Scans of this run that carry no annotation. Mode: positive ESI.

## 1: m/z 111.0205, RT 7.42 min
M/Z abundance
79.0003 425
87.0053 1000
88.0061 260
88.0245 377
90.0013 253
96.0107 418
97.0133 363
99.0118 884
100.0112 308
105.0111 192
108.0151 178
108.9446 199
109.0190 555

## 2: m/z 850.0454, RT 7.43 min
M/Z abundance
129.0495 91
144.1047 63
201.1233 72
243.1575 82
281.2233 77
360.3185 65
390.2364 75
471.9613 121
543.9600 107
559.9481 68
608.3979 75
631.9186 82
656.4255 68
665.6402 75
675.9526 96
676.0039 91
770.0217 93
807.8913 100
808.0068 1000
808.9747 147
809.0294 172
850.0532 364

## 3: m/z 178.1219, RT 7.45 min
M/Z abundance
95.0519 63
101.0034 1000
119.0148 77
119.0461 65
119.9745 46
128.0184 75
132.9711 67
147.0085 87
150.9456 36
150.9655 58
152.9685 82
158.9147 53
168.9634 67
178.1236 969

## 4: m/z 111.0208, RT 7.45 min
M/Z abundance
77.9967 357
81.0684 250
87.0043 369
87.9639 262
88.0078 381
89.0122 381
96.0085 1000
97.0079 405
97.0304 381
98.0068 679
99.0128 572
105.0139 321
106.9625 333
107.0124 726
108.0225 369
109.0238 738

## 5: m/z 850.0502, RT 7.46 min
M/Z abundance
138.0575 101
207.1143 105
239.0333 125
257.2293 160
314.8879 117
314.9259 105
415.4164 163
432.9590 117
436.8859 140
482.5753 117
533.7979 101
563.9810 128
675.9727 136
680.4130 117
726.6907 101
737.9089 101
740.8328 125
757.2887 121
807.9997 1000
809.0007 218
848.5256 179
850.0440 432

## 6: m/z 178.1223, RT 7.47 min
M/Z abundance
101.0034 842
119.0157 67
119.0511 249
134.9586 111
135.9199 40
138.9052 101
147.0066 165
153.9302 61
161.0368 64
164.9833 47
167.0112 74
178.1236 1000

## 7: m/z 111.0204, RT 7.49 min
M/Z abundance
87.0056 1000
88.0060 235
88.0216 177
90.9510 166
95.9926 193
96.0092 300
97.0123 155
97.0295 332
98.9864 150
99.0139 904
100.0122 203
105.0138 444
106.0143 171
108.0185 321
109.0186 262

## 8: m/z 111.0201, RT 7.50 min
M/Z abundance
79.0161 148
87.0049 1000
87.1066 114
87.9998 99
88.0251 295
89.0019 121
95.9706 125
96.0092 614
96.9876 125
97.0113 678
98.0081 250
99.0123 269
105.0122 133
106.0138 591
107.0120 186
109.0173 189

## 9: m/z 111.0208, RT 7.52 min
M/Z abundance
77.9986 144
87.0031 409
87.0648 83
87.0987 116
88.0242 354
95.0092 99
96.0095 807
97.0100 1000
98.0061 337
98.1116 72
98.9664 133
99.0139 414
100.0102 144
106.0138 690
107.0134 321
109.0189 105

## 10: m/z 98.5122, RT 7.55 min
M/Z abundance
87.0054 766
95.0092 210
96.0116 1000
97.0103 395

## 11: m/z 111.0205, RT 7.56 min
M/Z abundance
77.9982 210
87.0042 1000
88.0235 228
88.9998 68
96.0087 544
97.0086 477
97.0279 167
97.9901 125
98.0094 249
99.0132 402
100.0151 100
106.0077 142
109.0168 153
111.0203 153

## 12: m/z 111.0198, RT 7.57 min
M/Z abundance
77.9981 143
87.0057 1000
88.0021 212
88.0233 281
88.9533 106
88.9988 138
96.0104 820
97.0120 873
99.0155 402
100.0104 360
104.9992 116
106.0165 212
108.0416 111
109.0170 418

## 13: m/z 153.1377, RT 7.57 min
M/Z abundance
111.0914 85
113.9653 93
130.0300 100
135.0297 64
140.0200 82
153.1365 1000

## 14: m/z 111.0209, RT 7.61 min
M/Z abundance
79.0004 193
87.0041 1000
88.0047 412
88.0229 263
88.9496 136
89.0230 148
90.0103 136
96.0110 387
97.0082 588
97.0284 156
98.0051 103
99.0170 222
100.0165 304
100.0317 111
105.0136 103
107.0137 428
109.0202 658

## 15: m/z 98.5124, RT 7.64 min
M/Z abundance
87.0049 1000
87.0287 200
88.0258 277
95.0059 169
95.9959 231
96.0110 723
97.0106 438

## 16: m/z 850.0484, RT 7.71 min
M/Z abundance
145.1022 78
196.0831 80
209.9394 94
211.1414 78
285.2426 80
391.9436 122
439.2257 83
450.2891 105
452.9308 80
463.2043 111
487.3018 86
509.3291 78
519.1887 78
558.9793 78
675.9839 147
683.4253 80
693.9899 136
759.4798 97
807.9089 102
807.9980 1000
808.9927 233
850.0480 294

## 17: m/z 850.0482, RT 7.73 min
M/Z abundance
132.9884 66
168.0634 43
256.9576 62
366.1573 76
396.0018 49
471.2708 43
529.3248 66
535.1924 41
549.2620 52
563.9683 44
635.9706 41
655.9760 62
675.9893 46
679.1747 59
807.7132 43
807.9993 1000
809.0020 94
815.4499 43
847.1234 49
847.7780 58
848.2264 43
848.4783 43

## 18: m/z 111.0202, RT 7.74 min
M/Z abundance
79.0201 379
87.0013 491
88.0016 241
88.0249 1000
97.0123 250
97.0271 190
106.0161 957
108.0161 95
108.9565 233

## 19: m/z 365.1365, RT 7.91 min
M/Z abundance
120.0453 87
163.0008 84
212.9970 160
218.9283 84
226.9507 98
237.1136 101
243.9485 136
255.0882 70
258.9045 105
269.9624 49
276.1873 108
284.1526 98
317.1627 38
328.8796 63
349.2086 38
363.2928 80
365.1344 1000

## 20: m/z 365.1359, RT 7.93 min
M/Z abundance
90.9787 50
99.1185 74
116.9064 65
133.0832 68
158.9664 86
173.9574 47
185.0137 94
190.0222 74
201.1622 59
209.1490 77
233.1781 44
243.0965 68
248.9384 80
278.1455 80
298.9966 77
324.1988 121
339.2133 77
344.9780 62
363.1572 65
363.2197 65
363.2537 97
365.1342 1000

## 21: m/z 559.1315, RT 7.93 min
M/Z abundance
90.9787 31
182.9659 27
225.0658 40
227.0279 25
237.9438 29
244.0907 41
250.9035 38
255.9020 26
286.0267 27
354.9236 34
357.0748 53
363.9740 32
372.0998 67
373.1115 61
374.1017 26
382.8820 27
396.6555 34
412.1086 31
468.8107 31
480.7952 30
543.0150 40
559.1338 1000

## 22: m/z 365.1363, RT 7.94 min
M/Z abundance
97.9919 85
150.9530 115
152.0543 68
164.0086 159
175.1568 108
179.0503 85
184.9889 64
197.0130 78
211.0611 85
235.9354 81
249.0113 92
249.1626 58
253.8753 54
264.0565 122
267.1576 88
284.8706 132
305.9407 44
339.2379 71
340.8568 119
357.2320 78
365.1399 1000

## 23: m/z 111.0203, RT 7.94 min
M/Z abundance
87.0044 937
88.0136 197
88.0257 197
96.0113 430
97.0095 831
97.0298 197
99.0138 408
105.0122 169
106.0158 1000
108.0192 458
109.0189 225

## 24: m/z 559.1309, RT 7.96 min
M/Z abundance
183.0324 12
223.0620 29
224.0630 21
225.0464 15
226.0418 17
227.0393 14
287.0111 14
287.0397 12
299.0628 13
300.0596 14
337.2021 11
355.0656 18
356.0673 13
357.0749 15
362.9241 11
372.1003 18
373.0939 65
421.0164 12
542.4268 11
548.0013 12
557.2783 12
559.1312 1000

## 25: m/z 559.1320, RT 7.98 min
M/Z abundance
223.0616 15
224.0380 13
224.0596 13
225.0616 30
230.0235 11
281.0649 12
286.9676 14
300.0640 23
301.0660 19
355.0622 11
357.0892 11
359.0625 14
372.0862 16
373.0991 16
374.1014 18
382.9840 11
395.4590 10
419.7628 13
440.9340 11
512.9690 11
520.2625 12
559.1306 1000

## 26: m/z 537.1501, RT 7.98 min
M/Z abundance
93.0369 139
223.0626 987
225.0420 460
225.1613 152
227.0181 211
268.9874 177
283.0323 177
285.0065 527
286.0100 152
287.0004 173
299.0616 295
300.0547 224
303.0275 143
355.0679 1000
371.1038 738
373.0970 203
491.7819 160
497.2928 211
515.2933 127
522.4101 143
534.0679 152
535.3695 139

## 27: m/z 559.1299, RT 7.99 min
M/Z abundance
176.0367 22
223.0599 17
226.0544 30
226.9606 17
228.0397 23
256.0152 21
299.0880 20
300.0551 58
301.0546 18
304.9954 15
357.0594 25
371.0721 22
372.1038 42
373.1003 22
408.9311 26
423.2827 21
476.0339 15
514.1616 18
526.4072 21
532.7491 35
544.4614 21
559.1303 1000

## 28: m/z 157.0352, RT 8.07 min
M/Z abundance
79.0213 1000
96.0813 47
97.9895 62
146.0056 212
149.9509 55
157.0345 105

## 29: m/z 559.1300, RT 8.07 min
M/Z abundance
132.9850 49
203.1263 68
217.1558 46
226.0461 37
258.9088 42
297.9848 37
300.0614 47
301.0529 39
320.2815 67
359.2273 37
371.0936 44
373.0888 75
374.0919 60
384.0179 39
437.1849 60
457.2903 42
477.8731 47
482.0630 39
492.9842 39
518.8608 39
556.3637 42
559.1312 1000

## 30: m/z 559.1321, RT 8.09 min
M/Z abundance
225.0695 52
227.0362 64
281.0459 60
284.0003 66
285.0077 52
342.2307 37
347.9086 39
366.2818 50
371.0916 43
399.2168 39
467.3032 39
476.1739 39
479.2294 43
499.2397 75
500.0301 44
512.8105 44
515.0697 39
521.2449 46
536.9714 46
557.1199 43
557.4589 41
559.1289 1000

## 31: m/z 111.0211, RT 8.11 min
M/Z abundance
86.9459 152
87.0046 505
88.0055 402
96.0102 810
97.0100 1000
97.0277 375
99.0138 391
101.0301 114
105.0143 136
106.0156 446
108.0398 234
109.0217 163

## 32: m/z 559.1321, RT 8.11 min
M/Z abundance
102.0079 67
154.9854 43
170.1115 43
183.0629 34
189.0541 41
226.0717 46
234.9898 39
242.1464 41
243.1673 51
262.9514 39
299.0645 55
299.8090 38
301.2073 51
357.0548 91
360.4070 34
381.2946 50
404.7528 46
429.1759 48
433.9103 55
435.3533 38
492.8401 44
559.1307 1000

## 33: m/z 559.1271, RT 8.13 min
M/Z abundance
131.0878 127
189.0145 143
192.9594 94
200.0484 90
224.0726 127
225.0643 176
267.0430 82
303.0260 78
306.0686 82
357.0630 86
358.2305 139
389.9039 98
424.9247 86
473.6694 102
480.8719 90
506.3683 86
528.5002 86
544.9996 131
556.9807 94
557.1989 86
557.3481 102
559.1329 1000

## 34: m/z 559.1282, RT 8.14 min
M/Z abundance
126.0251 42
133.1043 49
145.0006 56
155.1103 51
163.1056 37
217.0806 46
225.0597 42
227.9630 39
263.1091 37
318.8671 37
318.9960 39
339.2155 56
351.0140 46
374.0942 70
378.9467 42
449.1337 42
494.2362 44
528.4999 54
529.2966 40
537.2822 49
539.5020 39
559.1334 1000

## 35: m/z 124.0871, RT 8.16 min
M/Z abundance
90.9499 42
124.0873 1000

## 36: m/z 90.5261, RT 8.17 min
M/Z abundance
87.5054 165
88.0233 1000
89.0219 117

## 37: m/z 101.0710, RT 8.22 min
M/Z abundance
79.0220 65
84.0807 77
88.0223 153
98.0084 52
98.0292 81
101.0724 1000

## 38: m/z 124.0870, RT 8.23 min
M/Z abundance
97.0286 54
124.0881 1000

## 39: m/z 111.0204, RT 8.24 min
M/Z abundance
83.9975 141
87.0050 377
88.0028 208
88.9542 146
89.0424 146
96.0092 835
97.0102 1000
98.0061 297
99.0124 278
100.0154 208
100.0286 118
105.0060 118
106.0129 297
107.0124 490
109.0195 208
109.0364 123

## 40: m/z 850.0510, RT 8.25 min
M/Z abundance
127.9898 91
132.9882 94
136.9737 88
221.0317 112
237.1196 106
243.9430 74
258.9114 135
299.9250 94
306.8985 100
348.9745 103
351.9952 74
511.3438 74
524.7778 74
549.1167 85
563.9591 144
605.8080 79
675.9894 94
751.5101 82
807.9994 1000
809.0026 182
847.6399 103
850.0584 124

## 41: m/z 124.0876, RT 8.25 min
M/Z abundance
101.9492 30
124.0868 1000

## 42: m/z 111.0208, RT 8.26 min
M/Z abundance
87.0039 308
89.0569 89
91.0054 183
96.0096 1000
97.0085 284
97.0435 136
97.1170 77
98.0102 402
99.9898 201
105.0151 438
105.0708 130
106.0130 491
109.0178 958

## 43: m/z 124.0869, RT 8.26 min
M/Z abundance
90.0211 32
124.0863 1000

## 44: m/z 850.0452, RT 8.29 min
M/Z abundance
121.1025 124
168.0626 211
175.9892 148
208.9234 144
226.9458 129
243.8830 139
246.9112 158
282.2749 182
301.1182 124
523.9532 172
538.2257 187
543.9559 139
549.0745 139
655.9677 144
675.9682 215
693.9894 187
700.9395 124
758.6703 144
808.0001 1000
809.0220 344
846.5908 129
850.0455 804

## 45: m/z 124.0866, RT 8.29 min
M/Z abundance
116.9680 30
124.0875 1000

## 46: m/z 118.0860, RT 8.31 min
M/Z abundance
79.0225 115
118.0861 1000

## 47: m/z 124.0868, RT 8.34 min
M/Z abundance
123.0916 252
123.1175 37
123.9630 40
124.0364 81
124.0863 1000

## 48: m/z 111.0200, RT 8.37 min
M/Z abundance
79.0004 149
87.0059 1000
88.0263 279
96.0097 936
96.9933 139
97.0117 776
98.0066 368
100.0190 234
106.0147 518
107.0135 164

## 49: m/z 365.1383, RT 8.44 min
M/Z abundance
80.9474 128
90.9773 166
107.9636 60
154.9629 83
196.9954 91
199.1381 102
231.0201 102
232.1107 64
243.1010 87
249.0424 98
282.9077 91
284.9555 76
285.0190 223
286.1125 76
307.0865 60
318.0205 76
335.9457 109
362.0298 57
363.2773 132
365.1353 1000

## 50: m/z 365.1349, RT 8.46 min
M/Z abundance
99.1187 102
144.0648 73
149.0286 67
164.1132 80
190.0303 45
200.8510 61
223.1578 38
270.9758 48
307.2393 73
323.8222 73
341.9256 73
349.1728 77
363.2995 54
365.1352 1000

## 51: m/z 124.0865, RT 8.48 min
M/Z abundance
123.0460 44
123.0931 147
123.9613 39
124.0375 91
124.0870 1000

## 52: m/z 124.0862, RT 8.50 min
M/Z abundance
107.0607 38
124.0883 1000

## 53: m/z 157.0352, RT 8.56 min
M/Z abundance
79.0207 1000
81.0150 99
111.1165 109
115.0797 75
115.9659 117
139.1189 46
146.0079 112

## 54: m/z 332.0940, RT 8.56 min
M/Z abundance
91.0541 330
111.1134 239
131.9752 250
162.0226 295
162.9960 295
204.0557 284
211.0509 216
236.0521 239
239.2368 284
240.2429 205
240.2745 261
251.0174 227
254.0567 182
261.2572 239
272.8812 307
280.1475 261
308.8719 227
314.0893 1000
325.0987 205
330.1629 261
330.1959 318
330.3320 239

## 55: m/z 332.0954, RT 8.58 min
M/Z abundance
83.0107 68
125.0203 101
131.0891 71
147.0822 68
157.0457 104
160.9934 78
163.1356 68
216.0533 81
218.9993 78
237.0061 68
240.2638 88
252.0491 91
253.0918 88
255.0635 78
271.1124 91
276.8749 75
286.9897 114
307.2131 81
313.2927 104
314.0849 136
330.2406 78
332.0937 1000

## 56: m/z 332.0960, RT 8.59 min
M/Z abundance
79.0197 83
95.0158 133
118.9691 104
162.9085 96
179.0400 104
193.0753 100
198.8733 100
208.8600 121
229.1935 83
234.0746 92
237.0211 96
240.2442 121
248.0501 133
256.1364 167
256.9840 100
266.2249 88
279.2274 104
286.9138 83
306.9883 88
314.0872 179
330.1837 100
332.0921 1000

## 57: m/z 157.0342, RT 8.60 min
M/Z abundance
78.9962 86
79.0215 1000
99.0443 74
107.9884 92
133.9715 71
139.1168 109
142.0536 71
144.0280 86
146.0083 98

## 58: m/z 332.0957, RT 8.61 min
M/Z abundance
75.0256 72
94.0359 99
99.1175 86
154.9757 72
229.0899 79
235.2415 65
237.0534 79
245.2080 75
259.9482 65
264.9258 68
269.8830 72
272.0794 134
280.0563 48
284.8873 75
290.9613 38
292.8860 82
296.2810 72
313.2732 58
314.0896 319
315.0772 58
330.2381 205
332.0921 1000

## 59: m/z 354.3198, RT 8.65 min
M/Z abundance
95.0149 85
99.0667 93
118.0715 101
121.0692 136
132.9902 174
133.9748 109
147.0897 147
215.1066 101
268.0586 151
276.9394 93
300.7905 105
308.9692 97
310.8343 101
315.0826 109
316.1057 101
319.2984 124
331.2379 109
331.2991 1000
331.8860 140
333.2969 101
336.0335 116
354.3165 729

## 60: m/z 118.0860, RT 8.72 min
M/Z abundance
77.0063 50
118.0865 1000

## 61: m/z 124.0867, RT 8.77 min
M/Z abundance
100.0334 54
124.0871 1000

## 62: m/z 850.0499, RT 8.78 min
M/Z abundance
102.0365 153
167.0083 100
194.9979 96
205.0956 96
212.9135 161
234.9635 257
256.9432 100
278.0626 104
397.3473 112
495.4074 96
510.2598 116
564.3100 116
586.9810 185
681.5797 104
699.0290 100
709.1801 108
761.2314 129
807.0366 100
807.9023 161
808.0062 1000
812.5275 108
850.0488 671

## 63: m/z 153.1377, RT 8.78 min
M/Z abundance
111.0533 90
113.0825 69
136.1018 62
137.0562 73
146.9834 69
153.1375 1000

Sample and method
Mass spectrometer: maXis
Run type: blank
Dataset: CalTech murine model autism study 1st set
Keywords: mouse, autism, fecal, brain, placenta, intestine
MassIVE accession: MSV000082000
